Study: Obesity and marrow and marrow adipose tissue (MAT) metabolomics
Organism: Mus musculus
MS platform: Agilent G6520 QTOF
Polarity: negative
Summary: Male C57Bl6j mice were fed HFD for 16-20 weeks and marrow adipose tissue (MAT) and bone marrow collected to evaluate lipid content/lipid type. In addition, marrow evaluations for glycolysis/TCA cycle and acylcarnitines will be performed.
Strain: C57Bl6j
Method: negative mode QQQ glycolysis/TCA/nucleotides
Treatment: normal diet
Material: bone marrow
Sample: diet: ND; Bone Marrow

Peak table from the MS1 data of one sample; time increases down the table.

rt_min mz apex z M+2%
6.32 854.587 3.9e3 - -
6.32 971.506 3.1e3 - -
6.32 782.090 3.1e3 - -
6.32 419.795 3.1e3 - -
6.32 826.612 2.7e3 - -
6.32 216.070 2.6e3 - -
6.32 734.676 2.3e3 - -
6.32 978.497 2.2e3 - -
6.32 1002.483 2.2e3 - -
6.32 952.530 1.6e3 - -
6.32 350.114 1.5e3 - -
6.32 942.526 1.4e3 - -
6.32 479.752 1.2e3 - -
6.32 293.161 1.1e3 - -
6.32 867.498 1.0e3 - -
6.34 118.971 4.0e3 - -
6.34 1030.465 3.6e3 - -
6.34 825.605 2.9e3 - -
6.34 852.589 2.7e3 - -
6.34 1146.377 2.6e3 - -
6.34 926.982 2.4e3 - -
6.34 824.605 2.3e3 - -
6.34 742.666 2.0e3 - -
6.34 1000.486 2.0e3 - -
6.34 1045.988 2.0e3 - -
6.34 929.981 1.8e3 - -
6.34 1045.003 1.5e3 - -
6.34 1162.897 1.5e3 - -
6.34 998.488 1.1e3 - -
6.36 361.836 2.6e3 - -
6.36 155.060 1.8e3 - -
6.36 706.593 1.7e3 - -
6.36 911.448 1.7e3 - -
6.36 943.521 1.5e3 - -
6.36 710.589 1.5e3 - -
6.36 573.708 1.4e3 - -
6.36 309.086 1.4e3 - -
6.36 689.628 1.4e3 - -
6.36 983.943 1.3e3 - -
6.36 116.072 1.2e3 - -
6.36 687.633 1.1e3 - -
6.36 871.018 1.0e3 - -
6.37 653.628 3.4e3 - -
6.37 737.573 3.2e3 - -
6.37 587.681 3.1e3 - -
6.37 1032.462 2.8e3 - -
6.37 783.090 2.5e3 1 -
6.37 754.109 2.0e3 1 -
6.37 1149.373 1.8e3 - -
6.37 1034.462 1.6e3 - -
6.37 1118.394 1.6e3 - -
6.37 984.954 1.6e3 - -
6.37 1086.410 1.6e3 - -
6.37 1013.928 1.5e3 - -
6.37 1042.906 1.4e3 - -
6.37 768.544 1.2e3 - -
6.37 621.323 1.2e3 - -
6.39 955.972 3.4e3 - -
6.39 1148.385 3.0e3 - -
6.39 738.565 2.9e3 - -
6.39 927.984 2.8e3 1 -
6.39 971.485 2.7e3 - -
6.39 986.942 2.3e3 1 59
6.39 780.092 2.2e3 - -
6.39 984.942 1.9e3 - -
6.39 395.837 1.7e3 - -
6.39 880.469 1.3e3 - -
6.41 535.713 4.4e3 - -
6.41 529.723 3.9e3 - -
6.41 202.055 3.4e3 - -
6.41 985.945 2.3e3 - -
6.41 1150.375 2.2e3 - -
6.41 1016.918 2.2e3 - -
6.41 899.001 1.8e3 1 -
6.41 954.963 1.7e3 - -
6.41 1072.881 1.7e3 - -
6.41 826.503 1.7e3 - -
6.41 537.712 1.6e3 - -
6.41 740.562 1.4e3 - -
6.41 511.757 1.2e3 - -
6.41 779.092 1.2e3 - -
6.42 956.963 2.7e3 1 76
6.42 859.496 2.3e3 - -
6.42 863.498 2.3e3 - -
6.42 1102.863 2.0e3 - -
6.42 925.986 1.8e3 - -
6.42 1160.814 1.7e3 - -
6.42 258.850 1.6e3 - -
6.42 870.021 1.6e3 - -
6.42 734.571 1.5e3 - -
6.42 891.456 1.5e3 - -
6.42 868.017 1.5e3 - -
6.42 897.008 1.4e3 - -
6.42 1105.851 1.2e3 - -
6.42 915.539 1.1e3 - -
6.44 767.546 4.8e3 - -
6.44 705.596 4.2e3 - -
6.44 911.459 2.5e3 - -
6.44 735.578 2.2e3 - -
6.44 146.066 2.2e3 - -
6.44 853.489 2.1e3 - -
6.44 1014.922 2.1e3 - -
6.44 1044.899 2.0e3 1 -
6.44 898.000 1.6e3 - -
6.44 1134.830 1.3e3 - -
6.44 655.626 1.3e3 - -
6.44 720.041 1.3e3 - -
6.46 827.504 3.6e3 - -
6.46 882.467 3.5e3 - -
6.46 736.568 3.1e3 - -
6.46 248.840 3.0e3 - -
6.46 645.641 2.8e3 - -
6.46 955.956 2.2e3 - -
6.46 886.466 2.1e3 - -
6.46 824.496 2.0e3 - -
6.46 1132.831 2.0e3 - -
6.46 316.809 1.5e3 - -
6.46 867.493 1.4e3 - -
6.46 365.140 1.3e3 - -
6.46 947.422 1.1e3 - -
6.47 941.425 4.0e3 1 -
6.47 1001.387 3.2e3 1 -
6.47 763.552 3.0e3 - -
6.47 863.493 2.6e3 - -
6.47 1000.383 2.5e3 - -
6.47 739.571 2.3e3 - -
6.47 914.441 2.2e3 1 -
6.47 940.422 2.0e3 - -
6.47 857.491 1.9e3 - -
6.47 1174.269 1.6e3 - -
6.47 290.850 1.0e3 - -
6.49 825.507 5.1e3 - -
6.49 711.587 3.5e3 - -
6.49 889.459 3.4e3 - -
6.49 913.451 2.7e3 - -
6.49 1087.325 2.3e3 - -
6.49 821.513 2.2e3 - -
6.49 1028.359 2.1e3 - -
6.49 855.497 1.8e3 - -
6.49 1063.338 1.5e3 - -
6.49 631.668 1.4e3 - -
6.49 314.813 1.4e3 - -
6.49 768.548 1.3e3 - -
6.49 713.586 1.3e3 - -
6.49 511.750 1.2e3 - -
6.51 1119.295 4.8e3 - -
6.51 765.549 4.8e3 - -
6.51 823.509 4.0e3 - -
6.51 769.546 3.2e3 - -
6.51 595.670 3.0e3 - -
6.51 1057.348 3.0e3 - -
6.51 911.442 2.4e3 - -
6.51 877.478 1.9e3 - -
6.51 880.461 1.4e3 - -
6.51 548.643 1.0e3 - -
6.52 1059.345 3.8e3 1 91
6.52 999.389 3.4e3 - -
6.52 722.034 3.3e3 - -
6.52 1121.294 3.1e3 - -
6.52 203.023 2.8e3 - -
6.52 939.429 2.6e3 - -
6.52 861.496 2.3e3 - -
6.52 865.937 2.2e3 - -
6.52 1173.261 2.2e3 - -
6.52 691.057 2.2e3 - -
6.52 1003.381 2.2e3 - -
6.52 997.384 1.9e3 1 -
6.52 696.049 1.9e3 - -
6.52 766.540 1.7e3 - -
6.52 666.071 1.7e3 - -
6.52 829.502 1.7e3 - -
6.52 703.601 1.5e3 - -
6.52 546.286 1.5e3 - -
6.52 1171.265 1.1e3 - -
6.54 1115.302 4.8e3 - -
6.54 839.949 3.7e3 - -
6.54 943.423 3.7e3 1 56
6.54 927.885 3.1e3 - -
6.54 912.444 3.1e3 - -
6.54 1175.259 3.1e3 1 88
6.54 664.073 2.5e3 - -
6.54 810.971 2.5e3 - -
6.54 971.385 2.1e3 - -
6.54 900.906 2.0e3 - -
6.54 308.796 1.8e3 - -
6.54 910.442 1.8e3 - -
6.54 807.973 1.8e3 - -
6.54 1187.706 1.8e3 - -
6.54 1179.255 1.7e3 - -
6.54 544.628 1.6e3 - -
6.54 871.924 1.5e3 - -
6.54 771.543 1.4e3 - -
6.54 490.685 1.2e3 - -
6.56 694.051 3.6e3 - -
6.56 693.052 3.5e3 - -
6.56 869.927 3.1e3 - -
6.56 1055.349 2.4e3 - -
6.56 665.073 2.2e3 - -
6.56 780.991 2.2e3 - -
6.56 1058.336 2.1e3 - -
